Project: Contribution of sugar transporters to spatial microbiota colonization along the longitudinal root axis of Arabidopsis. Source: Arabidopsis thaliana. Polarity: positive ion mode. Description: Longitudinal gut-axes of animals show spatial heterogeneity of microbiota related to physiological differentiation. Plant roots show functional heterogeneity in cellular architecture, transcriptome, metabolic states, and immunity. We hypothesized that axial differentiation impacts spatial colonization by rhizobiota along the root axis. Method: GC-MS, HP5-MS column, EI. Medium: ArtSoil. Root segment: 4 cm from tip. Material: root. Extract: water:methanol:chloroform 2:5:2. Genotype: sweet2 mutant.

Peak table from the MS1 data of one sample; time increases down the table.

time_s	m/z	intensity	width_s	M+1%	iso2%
708	102.0	4.5e3	3	-	-
708	104.0	3.5e3	2	-	-
708	114.0	2.0e3	2	-	-
708	250.1	9.1e3	2	19	7
708	84.0	7.7e3	2	-	-
708	146.1	6.3e3	3	-	-
708	103.0	5.1e3	5	-	-
708	144.0	2.1e3	2	-	-
709	83.1	2.3e3	2	-	-
709	243.0	2.1e3	4	-	-
709	184.0	9.5e3	4	21	-
709	272.1	5.7e3	2	23	14
709	369.1	4.4e3	2	26	11
709	153.0	2.2e3	2	-	-
711	205.1	2.4e3	2	-	-
713	71.0	2.5e3	2	-	-
716	159.1	1.9e4	2	17	9
716	116.0	9.5e3	2	-	-
716	143.0	2.9e3	2	-	-
716	118.0	3.0e3	3	-	-
716	117.0	1.5e4	2	-	-
716	261.1	2.7e3	2	-	-
716	221.0	2.1e3	5	-	-
716	306.1	1.6e4	2	-	-
716	205.1	1.5e4	2	20	-
716	307.1	5.8e3	2	-	-
716	231.0	3.3e3	2	-	-
716	141.0	2.2e3	2	-	-
716	308.1	2.2e3	2	-	-
716	234.1	9.2e3	2	24	9
716	191.0	4.5e3	3	-	-
716	71.0	2.1e3	3	-	-
717	218.1	5.5e3	3	-	-
717	217.1	1.2e4	2	-	-
717	219.1	2.1e3	2	-	-
718	125.0	3.4e3	2	-	-
718	129.0	3.1e3	8	-	-
718	173.1	2.9e3	2	-	-
718	97.0	2.1e3	3	-	-
718	155.0	5.4e3	2	-	-
718	289.1	2.1e3	2	30	-
719	227.1	6.5e3	2	23	12
719	301.1	3.0e3	1	-	-
719	344.1	3.2e3	2	39	-
719	283.0	3.1e3	3	23	-
720	211.0	5.9e3	4	-	-
722	156.0	5.8e3	2	-	-
722	157.0	2.8e3	3	-	-
722	327.1	3.3e3	2	-	-
724	244.1	2.4e3	4	-	-
725	217.1	9.4e3	2	-	-
725	218.1	2.8e3	2	-	-
728	159.0	4.1e3	2	-	-
728	216.1	3.2e3	2	-	-
728	162.0	2.7e3	2	-	-
728	146.1	2.6e3	2	-	-
728	70.1	8.2e3	2	-	-
728	143.0	4.5e3	2	-	-
728	144.1	3.5e3	1	-	-
728	243.0	2.8e3	2	-	-
728	244.1	2.5e3	2	-	-
728	102.0	3.8e3	2	-	-
730	174.0	3.6e3	2	-	-
731	221.1	5.3e3	2	-	-
731	117.0	4.9e3	2	-	-
731	113.0	3.8e3	2	-	-
731	203.0	2.9e3	2	-	-
731	321.1	2.6e3	2	-	-
731	99.0	2.0e3	2	-	-
731	218.1	1.9e4	2	25	14
731	149.0	1.7e4	3	14	6
731	100.0	1.5e4	2	-	-
731	204.1	1.3e4	2	24	11
731	133.0	1.2e4	2	-	-
731	245.2	6.9e3	2	-	-
731	140.0	5.8e3	2	-	-
731	72.1	5.2e3	3	-	-
731	274.1	4.9e3	2	-	-
731	115.0	4.8e3	2	-	-
731	114.1	4.2e3	2	-	-
731	202.0	3.9e3	2	-	-
731	101.0	3.3e3	2	-	-
731	172.0	2.5e3	2	-	-
731	155.1	2.3e3	3	-	-
731	116.0	2.2e3	3	-	-
731	244.1	2.1e3	2	-	-
731	363.2	1.4e4	2	31	18
731	258.1	1.2e4	2	22	13
731	132.0	5.1e3	2	-	-
731	320.1	4.8e3	2	-	-
731	214.0	3.3e3	2	-	-
731	190.0	2.1e3	2	-	-
731	217.1	7.2e3	2	-	-
732	255.0	2.8e3	2	-	-
732	146.1	4.4e3	3	-	-
733	223.1	8.6e3	2	-	-
733	267.1	1.3e4	2	23	14
733	193.0	6.3e3	2	21	15
733	282.1	3.8e3	2	31	12
733	224.0	2.4e3	2	-	-
734	262.1	7.7e3	2	25	11
736	146.1	2.6e3	10	-	-
736	87.0	4.2e3	2	-	-
736	120.0	2.6e3	2	-	-
736	60.1	2.3e3	2	-	-
736	137.1	2.1e3	2	-	-
737	134.0	1.5e4	3	17	-
737	136.1	1.1e4	2	-	-
737	170.1	1.0e4	2	20	-
737	122.1	9.2e3	2	14	28
737	100.0	8.5e3	2	-	-
737	68.1	5.3e3	2	-	-
737	91.0	5.1e3	2	-	-
737	103.0	4.9e3	3	-	-
737	121.1	3.8e3	2	-	-
737	63.0	3.5e3	2	-	-
737	153.0	2.6e3	2	-	-
737	82.1	1.8e4	2	-	-
737	108.1	1.5e4	2	-	-
737	97.1	1.4e4	2	13	-
737	94.1	1.2e4	2	-	-
737	81.1	1.1e4	2	-	-
737	80.0	9.6e3	2	-	-
737	95.1	9.1e3	2	-	-
737	67.0	8.1e3	2	-	-
737	62.0	7.8e3	2	-	-
737	93.1	7.7e3	2	-	-
737	109.1	6.9e3	2	-	-
737	266.1	4.1e3	2	-	-
737	145.0	3.5e3	3	-	-
737	70.0	3.5e3	2	-	-
737	119.0	3.4e3	2	-	-
737	281.0	3.2e3	2	-	-
737	221.0	2.4e3	4	-	-
737	84.0	3.3e3	2	-	-
740	216.1	1.7e4	2	-	-
740	231.1	1.0e4	2	22	11
740	218.1	6.7e3	2	-	-
740	213.1	4.2e3	2	-	-
740	114.0	4.1e3	2	-	-
740	141.0	3.3e3	2	-	-
740	116.0	2.7e3	2	-	-
740	420.2	2.6e3	1	38	23
740	215.0	2.4e3	2	-	-
740	305.1	2.3e3	2	27	16
740	303.1	8.3e3	1	-	-
740	217.1	7.6e3	2	-	-
740	172.1	4.8e3	2	-	-
740	304.1	2.9e3	1	-	-
740	202.0	2.7e3	2	-	-
740	214.0	2.2e3	2	-	-
740	204.1	6.0e3	3	-	-
741	333.1	3.0e3	2	32	24
741	86.0	2.4e3	3	-	-
741	174.1	1.5e4	2	19	11
741	89.0	2.2e3	4	-	-
741	197.0	3.2e3	2	-	-
741	286.1	2.0e3	2	-	-
742	285.0	2.2e3	2	-	-
742	377.1	4.9e3	2	27	-
742	397.2	6.5e3	2	36	15
743	226.1	3.2e3	1	-	-
743	129.0	6.5e3	2	-	-
743	117.0	1.7e4	2	15	-
743	145.0	3.9e3	2	-	-
743	257.2	1.8e4	2	21	10
743	132.0	6.8e3	2	-	-
743	173.0	2.6e3	2	-	-
744	211.0	2.9e3	2	19	-
746	214.2	7.1e3	2	-	-
746	116.0	2.3e3	3	-	-
747	215.2	2.0e3	2	-	-
748	592.2	2.2e3	2	-	-
748	591.2	3.2e3	2	-	-
748	429.1	2.0e3	2	-	-
749	271.0	4.1e3	1	24	11
750	205.0	7.4e3	2	-	-
750	117.0	5.4e3	3	-	-
750	145.1	4.1e3	2	-	-
750	491.1	2.6e3	2	38	-
750	206.0	2.0e3	2	-	-
750	385.0	1.2e4	2	40	-
750	341.0	9.1e3	4	34	24
750	325.0	8.7e3	2	-	-
750	133.0	8.3e3	2	-	-
750	339.0	8.1e3	2	38	-
750	489.1	7.6e3	2	51	-
750	265.0	5.8e3	2	29	-
750	249.0	4.7e3	2	-	-
750	577.2	4.6e3	2	49	-
750	473.0	3.9e3	2	48	-
750	250.9	3.6e3	2	28	-
750	326.0	3.6e3	3	-	-
750	295.0	3.5e3	4	31	-
750	189.0	3.3e3	4	-	-
750	405.0	2.8e3	2	25	13
750	323.0	2.8e3	2	-	-
750	279.0	2.1e3	2	-	-
750	399.0	9.6e3	2	37	-
750	191.0	6.9e3	3	-	-
